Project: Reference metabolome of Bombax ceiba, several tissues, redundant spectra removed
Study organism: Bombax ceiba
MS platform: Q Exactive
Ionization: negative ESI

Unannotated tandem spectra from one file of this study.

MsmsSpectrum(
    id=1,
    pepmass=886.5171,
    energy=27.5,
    peak_list=[(61.9870, 1.00), (80.9639, 0.04)]
)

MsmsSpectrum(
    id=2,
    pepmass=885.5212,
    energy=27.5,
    peak_list=[(341.2329, 1.00), (307.1913, 0.60), (171.1018, 0.46), (209.1176, 0.42), (325.2019, 0.36), (96.9588, 0.26), (253.0924, 0.25), (543.2813, 0.18), (867.5115, 0.15), (225.1489, 0.14), (153.0912, 0.14), (71.0125, 0.12), (211.1334, 0.12), (193.1225, 0.11)]
)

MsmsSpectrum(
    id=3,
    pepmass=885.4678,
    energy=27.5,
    peak_list=[(61.9870, 1.00), (885.4675, 0.35), (80.9639, 0.25), (79.9561, 0.11), (225.0068, 0.08), (94.9796, 0.05), (164.9855, 0.04), (71.0126, 0.04)]
)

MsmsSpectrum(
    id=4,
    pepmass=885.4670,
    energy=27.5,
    peak_list=[(61.9870, 1.00), (885.4675, 0.43), (80.9639, 0.30), (209.1179, 0.12), (79.9560, 0.11), (277.2169, 0.11), (225.0070, 0.10), (397.1348, 0.08), (71.0125, 0.07), (94.9796, 0.07), (227.1289, 0.06), (164.9854, 0.06), (101.0233, 0.04), (87.0075, 0.04)]
)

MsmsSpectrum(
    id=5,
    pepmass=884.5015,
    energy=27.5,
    peak_list=[(61.9870, 1.00)]
)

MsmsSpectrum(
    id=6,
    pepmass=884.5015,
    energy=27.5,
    peak_list=[(61.9870, 1.00)]
)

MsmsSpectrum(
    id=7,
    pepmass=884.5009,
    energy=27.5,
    peak_list=[(61.9870, 1.00)]
)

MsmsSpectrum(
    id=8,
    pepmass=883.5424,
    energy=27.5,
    peak_list=[(61.9870, 1.00), (327.2176, 0.14), (277.2172, 0.12), (171.1018, 0.07), (253.0926, 0.06), (309.2070, 0.05)]
)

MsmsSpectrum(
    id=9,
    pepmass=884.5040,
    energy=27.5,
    peak_list=[(61.9870, 1.00), (277.2170, 0.04), (225.1127, 0.04), (209.1176, 0.03)]
)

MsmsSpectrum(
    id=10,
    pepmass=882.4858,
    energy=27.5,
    peak_list=[(61.9870, 1.00)]
)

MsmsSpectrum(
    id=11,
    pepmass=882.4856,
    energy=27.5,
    peak_list=[(61.9870, 1.00)]
)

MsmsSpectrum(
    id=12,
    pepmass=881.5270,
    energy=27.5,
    peak_list=[(293.2122, 1.00), (61.9870, 0.89), (309.2072, 0.66), (253.0926, 0.29), (291.1969, 0.23), (197.1175, 0.17), (209.1180, 0.11), (294.2159, 0.08), (275.2014, 0.08), (255.2327, 0.07), (223.1336, 0.07), (71.0126, 0.07), (195.1386, 0.07), (211.1345, 0.07)]
)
